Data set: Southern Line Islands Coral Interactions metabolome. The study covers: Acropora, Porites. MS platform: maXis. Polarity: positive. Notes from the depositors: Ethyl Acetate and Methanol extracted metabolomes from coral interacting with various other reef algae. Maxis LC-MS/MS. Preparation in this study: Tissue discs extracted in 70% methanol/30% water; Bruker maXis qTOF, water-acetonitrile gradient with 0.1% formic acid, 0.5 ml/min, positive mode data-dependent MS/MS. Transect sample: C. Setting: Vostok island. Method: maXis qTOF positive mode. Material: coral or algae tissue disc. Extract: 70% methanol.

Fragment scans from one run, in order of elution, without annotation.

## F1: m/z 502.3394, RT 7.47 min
(112.998,44)|(139.012,21)|(176.994,42)|(244.077,20)|(247.136,20)|(253.168,20)|(293.127,19)|(340.273,23)|(351.947,19)|(371.267,20)|(379.159,27)|(389.117,23)|(399.261,19)|(433.193,29)|(441.265,32)|(441.332,23)|(459.282,100)|(461.294,24)

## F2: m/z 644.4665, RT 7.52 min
(132.102,68)|(181.112,62)|(239.050,93)|(277.138,63)|(279.125,69)|(288.941,65)|(289.147,73)|(292.157,62)|(341.185,84)|(346.202,63)|(361.278,100)|(375.309,65)|(376.255,66)|(379.182,63)|(452.271,72)|(500.492,82)|(563.059,73)|(642.415,63)

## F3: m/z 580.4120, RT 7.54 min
(109.048,13)|(139.110,9)|(156.101,13)|(157.104,8)|(174.071,10)|(174.111,100)|(175.116,27)|(251.094,13)|(254.078,14)|(258.119,9)|(307.194,9)|(383.215,9)|(388.109,11)|(395.206,9)|(415.104,10)|(453.787,10)|(454.296,8)|(521.424,8)

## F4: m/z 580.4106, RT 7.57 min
(106.049,27)|(117.087,30)|(174.112,100)|(175.114,39)|(189.138,35)|(279.245,30)|(290.207,26)|(296.068,27)|(301.210,31)|(307.212,26)|(311.261,31)|(335.805,33)|(449.215,28)|(466.513,31)|(474.712,29)|(557.969,29)|(577.383,34)|(578.334,48)

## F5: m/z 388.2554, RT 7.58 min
(121.100,100)|(149.096,33)|(176.120,29)|(177.056,37)|(177.109,31)|(187.007,35)|(194.114,35)|(198.994,30)|(205.048,34)|(216.091,34)|(225.050,30)|(261.987,29)|(272.128,30)|(277.124,66)|(280.078,33)|(331.225,48)|(333.068,41)|(342.179,38)

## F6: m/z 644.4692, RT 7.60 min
(104.108,52)|(105.108,100)|(107.966,27)|(132.102,78)|(151.081,39)|(151.149,30)|(167.128,34)|(179.019,27)|(242.980,32)|(291.154,28)|(295.096,31)|(335.033,28)|(343.198,28)|(350.989,27)|(403.968,28)|(544.359,26)|(576.317,30)|(641.388,29)

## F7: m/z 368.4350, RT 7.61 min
(97.099,56)|(99.058,64)|(121.102,75)|(149.096,72)|(153.096,55)|(156.172,59)|(174.989,52)|(176.108,60)|(194.123,60)|(237.112,55)|(239.176,56)|(254.285,100)|(256.296,81)|(305.078,52)|(316.098,52)|(324.318,56)|(332.110,53)|(338.891,55)

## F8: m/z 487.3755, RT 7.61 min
(113.000,20)|(141.096,21)|(169.040,19)|(186.969,26)|(193.173,22)|(201.049,20)|(210.063,23)|(275.160,21)|(303.141,21)|(306.087,19)|(367.190,100)|(367.232,19)|(370.221,19)|(377.127,23)|(379.302,23)|(386.207,21)|(401.160,23)|(403.280,26)

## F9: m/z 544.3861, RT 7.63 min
(104.107,29)|(173.062,20)|(180.147,20)|(207.143,20)|(218.118,20)|(221.062,21)|(275.910,22)|(307.202,35)|(331.269,21)|(349.240,21)|(361.144,21)|(419.259,19)|(442.484,27)|(445.251,22)|(459.308,20)|(485.296,100)|(486.309,54)|(497.380,21)

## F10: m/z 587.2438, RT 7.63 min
(182.076,53)|(200.072,47)|(227.074,47)|(231.095,47)|(293.175,48)|(334.123,50)|(335.131,53)|(371.156,48)|(374.309,50)|(392.813,46)|(431.322,46)|(471.134,53)|(518.479,47)|(543.230,49)|(549.885,54)|(583.382,52)|(583.906,57)|(584.410,100)

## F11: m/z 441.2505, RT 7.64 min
(91.053,42)|(121.059,40)|(142.954,56)|(155.065,43)|(224.111,55)|(248.239,46)|(253.098,40)|(261.211,38)|(263.252,38)|(315.221,38)|(335.200,50)|(351.220,40)|(356.853,54)|(365.031,41)|(376.312,41)|(392.275,47)|(425.042,50)|(426.446,100)

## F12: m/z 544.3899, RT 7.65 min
(104.106,41)|(134.942,39)|(186.026,38)|(207.131,38)|(241.079,47)|(243.169,45)|(291.232,68)|(299.251,40)|(301.151,40)|(329.164,44)|(337.236,46)|(349.123,42)|(404.251,46)|(405.713,47)|(484.402,41)|(484.950,38)|(485.300,100)|(486.300,56)

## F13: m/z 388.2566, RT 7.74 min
(121.099,58)|(124.122,17)|(134.092,24)|(148.112,51)|(149.094,39)|(167.100,29)|(176.108,100)|(186.012,20)|(194.118,75)|(239.062,17)|(276.120,91)|(277.128,64)|(333.206,20)|(341.179,68)|(342.177,25)|(343.209,18)|(344.195,19)|(374.311,18)

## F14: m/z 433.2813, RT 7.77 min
(134.982,82)|(181.055,70)|(210.955,79)|(231.204,77)|(258.891,75)|(270.139,100)|(277.201,82)|(279.146,86)|(281.980,75)|(285.113,86)|(321.250,71)|(339.293,70)|(349.272,82)|(373.222,70)|(386.308,71)|(415.245,84)|(431.223,71)|(431.275,73)

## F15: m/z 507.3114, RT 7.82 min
(104.107,68)|(127.113,47)|(179.070,82)|(184.072,64)|(197.082,41)|(219.004,42)|(240.107,41)|(254.286,43)|(273.153,46)|(296.181,41)|(310.174,41)|(335.164,41)|(361.938,41)|(364.187,42)|(374.207,51)|(429.272,57)|(429.340,47)|(505.326,100)

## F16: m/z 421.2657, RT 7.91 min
(77.910,21)|(101.063,17)|(133.106,22)|(153.054,100)|(155.015,20)|(171.068,27)|(171.134,26)|(172.068,20)|(184.128,21)|(294.270,26)|(308.043,18)|(319.202,25)|(328.211,19)|(349.261,20)|(355.245,17)|(362.226,18)|(365.278,18)|(419.272,27)

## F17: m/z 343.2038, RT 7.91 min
(104.998,73)|(120.099,73)|(136.992,77)|(145.030,74)|(151.005,98)|(151.054,81)|(165.024,82)|(166.039,74)|(175.091,82)|(184.044,82)|(212.148,87)|(217.123,77)|(245.089,100)|(246.111,74)|(263.116,77)|(279.120,79)|(325.200,87)|(334.144,76)

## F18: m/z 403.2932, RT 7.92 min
(95.089,50)|(112.992,37)|(121.105,50)|(123.079,42)|(135.077,46)|(153.054,44)|(172.010,48)|(180.963,56)|(183.065,47)|(195.103,35)|(254.160,49)|(263.119,36)|(299.183,41)|(327.217,52)|(343.193,100)|(361.189,40)|(361.235,37)|(387.251,41)

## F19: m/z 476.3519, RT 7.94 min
(106.073,12)|(163.150,12)|(175.145,13)|(185.079,12)|(185.123,14)|(207.141,12)|(305.238,18)|(332.269,13)|(343.194,100)|(344.195,34)|(361.206,41)|(362.211,25)|(391.287,12)|(395.345,14)|(419.234,13)|(473.244,14)|(473.317,14)|(473.400,14)

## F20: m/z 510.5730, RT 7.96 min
(104.107,79)|(104.129,40)|(129.068,42)|(156.073,42)|(171.022,40)|(178.090,39)|(197.077,55)|(200.121,45)|(237.112,39)|(281.232,43)|(282.316,100)|(293.205,44)|(338.264,40)|(341.184,42)|(396.320,39)|(490.324,45)|(492.535,72)|(508.333,79)

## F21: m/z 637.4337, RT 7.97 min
(166.072,63)|(167.107,66)|(176.136,59)|(224.176,61)|(233.166,63)|(249.080,57)|(275.171,72)|(282.160,64)|(289.144,59)|(305.133,59)|(333.136,63)|(350.192,61)|(361.193,62)|(409.237,68)|(475.373,58)|(499.184,70)|(612.931,58)|(634.450,100)

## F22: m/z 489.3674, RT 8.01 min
(109.102,46)|(121.102,50)|(185.076,70)|(187.094,46)|(199.121,50)|(205.202,48)|(210.129,45)|(233.108,46)|(252.143,47)|(311.142,48)|(324.192,47)|(343.193,80)|(367.194,79)|(373.214,83)|(421.260,62)|(427.272,50)|(487.336,100)|(487.803,53)

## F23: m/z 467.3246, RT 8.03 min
(122.981,18)|(140.995,100)|(142.001,22)|(164.082,20)|(165.087,27)|(183.119,19)|(197.034,21)|(214.153,21)|(225.080,21)|(258.282,21)|(263.167,18)|(270.214,18)|(343.193,25)|(353.282,23)|(354.214,21)|(357.243,19)|(403.242,20)|(405.252,21)

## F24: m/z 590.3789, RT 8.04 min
(87.049,34)|(99.042,31)|(123.079,32)|(146.097,35)|(173.090,31)|(221.061,38)|(235.130,31)|(241.110,31)|(262.140,31)|(263.147,31)|(299.176,31)|(335.221,55)|(376.312,36)|(419.719,31)|(530.346,36)|(587.439,33)|(588.349,48)|(590.372,100)

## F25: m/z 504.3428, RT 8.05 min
(151.080,25)|(179.067,48)|(190.118,25)|(197.083,25)|(236.129,48)|(254.152,28)|(332.190,41)|(339.235,25)|(392.211,49)|(427.271,26)|(429.281,43)|(442.688,27)|(444.306,47)|(487.293,66)|(489.289,32)|(501.371,84)|(502.306,31)|(502.374,100)

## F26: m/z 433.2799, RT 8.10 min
(134.980,97)|(135.003,42)|(149.098,26)|(160.102,38)|(181.084,27)|(189.051,26)|(225.056,26)|(263.122,29)|(293.147,32)|(319.127,31)|(339.289,69)|(344.158,26)|(345.200,27)|(359.266,26)|(418.293,27)|(431.255,43)|(431.282,50)|(431.351,100)

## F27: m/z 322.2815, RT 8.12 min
(95.095,100)|(111.044,91)|(121.102,72)|(123.902,67)|(125.092,84)|(133.092,71)|(137.096,67)|(145.098,64)|(162.100,72)|(165.091,64)|(186.091,71)|(187.007,75)|(207.079,71)|(212.000,67)|(243.213,71)|(265.127,70)|(301.137,64)|(303.144,68)

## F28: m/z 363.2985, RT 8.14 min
(121.043,10)|(123.080,31)|(123.128,9)|(124.084,10)|(149.062,10)|(149.135,10)|(159.116,9)|(160.124,11)|(163.116,9)|(167.089,11)|(173.150,11)|(179.143,100)|(180.144,23)|(193.162,15)|(243.166,10)|(275.266,10)|(307.225,14)|(361.265,10)

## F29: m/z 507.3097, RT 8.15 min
(133.067,37)|(151.074,58)|(162.976,37)|(197.078,100)|(210.964,40)|(219.002,37)|(248.129,36)|(254.276,35)|(282.310,49)|(379.267,37)|(429.272,48)|(435.216,53)|(444.314,48)|(447.274,62)|(462.306,36)|(492.545,89)|(504.336,51)|(505.335,69)

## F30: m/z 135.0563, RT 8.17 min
(105.069,33)|(106.066,66)|(120.082,36)|(121.089,100)|(122.079,31)
